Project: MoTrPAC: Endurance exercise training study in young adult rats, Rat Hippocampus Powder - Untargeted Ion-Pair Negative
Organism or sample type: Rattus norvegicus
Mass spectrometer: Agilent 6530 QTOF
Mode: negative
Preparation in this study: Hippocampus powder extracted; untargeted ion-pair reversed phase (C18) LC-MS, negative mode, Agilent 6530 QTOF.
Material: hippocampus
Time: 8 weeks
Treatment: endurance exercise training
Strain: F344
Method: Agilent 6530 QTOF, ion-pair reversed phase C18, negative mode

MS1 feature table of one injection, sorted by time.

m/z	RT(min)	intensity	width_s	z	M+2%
516.955	3.46	1.5e3	30	-	-
234.976	3.47	1.4e3	12	-	-
102.976	3.47	1.3e3	14	-	-
529.924	3.47	1.1e3	32	-	-
217.003	3.49	2.2e3	26	-	-
982.018	3.57	1.2e3	21	-	-
1079.941	3.57	1.0e3	37	-	-
436.109	3.59	2.8e3	13	1	-
639.079	3.59	1.2e3	12	-	-
467.038	3.59	1.0e3	23	-	-
516.048	3.61	1.1e3	10	-	-
535.155	3.62	2.7e3	12	-	-
349.019	3.64	2.8e3	19	-	-
267.074	3.64	2.4e3	22	-	-
165.960	3.66	1.6e3	10	-	-
181.977	3.66	1.5e3	18	-	-
332.049	3.66	1.4e3	18	-	-
534.018	3.66	1.1e3	9	-	-
98.025	3.71	1.7e3	14	-	-
243.977	3.71	1.6e3	7	-	-
247.973	3.71	1.1e3	19	-	-
478.099	3.72	1.3e3	23	-	-
337.063	3.74	1.4e3	20	-	-
246.973	3.76	4.4e3	19	-	-
184.972	3.76	4.0e3	19	-	-
100.934	3.76	3.6e3	16	-	-
185.971	3.79	1.4e3	13	-	-
315.081	3.81	3.9e3	28	-	-
617.099	3.81	1.4e3	20	-	-
227.961	3.82	3.5e3	20	-	-
678.063	3.82	1.3e3	26	-	-
133.924	3.84	2.0e3	7	-	-
202.983	3.84	1.2e3	16	-	-
130.929	3.84	1.2e3	6	-	-
346.012	3.86	1.5e3	21	-	-
353.028	3.91	1.7e3	16	-	-
500.081	3.94	1.1e3	13	-	-
701.049	3.96	1.4e3	7	-	-
359.044	3.96	1.1e3	7	-	-
891.061	3.96	1.1e3	9	-	-
515.045	3.97	2.9e3	8	-	-
700.046	3.97	1.6e3	10	-	-
718.019	3.97	1.4e3	7	-	-
723.028	3.97	1.2e3	6	-	-
538.031	3.97	1.1e3	11	-	-
706.063	3.97	1.0e3	7	-	-
537.028	3.99	1.5e3	10	-	-
522.063	3.99	1.2e3	9	-	-
715.011	3.99	1.2e3	8	-	-
907.030	3.99	1.1e3	6	-	-
722.028	3.99	1.0e3	13	-	-
429.137	4.02	2.9e3	8	-	-
216.854	4.02	1.8e3	13	-	-
451.121	4.06	1.4e3	8	-	-
683.112	4.09	1.3e3	13	1	-
529.923	4.09	1.1e3	7	-	-
130.944	4.11	1.5e3	9	-	-
449.152	4.11	1.4e3	7	-	-
102.976	4.11	1.2e3	9	-	-
217.003	4.12	1.6e3	5	-	-
565.175	4.12	1.4e3	9	-	-
134.895	4.12	1.2e3	8	-	-
118.925	4.16	1.7e3	8	-	-
217.854	4.16	1.1e3	10	-	-
698.213	4.22	3.2e3	6	1	-
741.126	4.22	1.2e3	8	-	-
415.122	4.24	3.0e3	6	-	-
317.980	4.24	1.8e3	14	-	-
586.106	4.24	1.2e3	9	-	-
88.041	4.24	1.1e3	12	-	-
592.122	4.24	1.1e3	7	-	-
144.976	4.27	1.7e3	6	-	-
601.071	4.27	1.6e3	7	1	-
100.933	4.29	4.1e3	9	-	-
133.923	4.29	1.4e3	11	-	-
318.987	4.29	1.3e3	13	-	-
125.965	4.31	4.9e3	8	-	-
320.988	4.31	2.6e3	9	1	45
458.035	4.31	1.5e3	7	-	-
639.974	4.31	1.1e3	11	1	49
622.002	4.32	2.0e3	9	1	-
169.955	4.32	1.7e3	5	-	-
472.998	4.34	1.7e3	9	-	-
442.070	4.34	1.4e3	17	-	-
636.964	4.34	1.1e3	11	-	-
303.014	4.36	1.6e3	14	-	-
498.174	4.42	2.4e3	11	1	-
982.019	4.42	1.1e3	31	-	-
365.135	4.45	2.2e3	12	1	-
1037.931	4.52	3.3e3	31	-	-
216.854	4.57	1.6e3	9	-	-
199.851	4.64	1.6e3	22	-	-
117.929	4.64	1.2e3	32	-	-
442.084	4.65	1.9e3	6	-	-
351.133	4.65	1.4e3	6	-	-
337.026	4.65	1.3e3	7	-	-
246.076	4.67	1.3e3	9	-	-
580.023	4.69	1.0e3	12	-	-
118.925	4.70	2.4e3	30	-	-
130.945	4.70	2.3e3	31	-	-
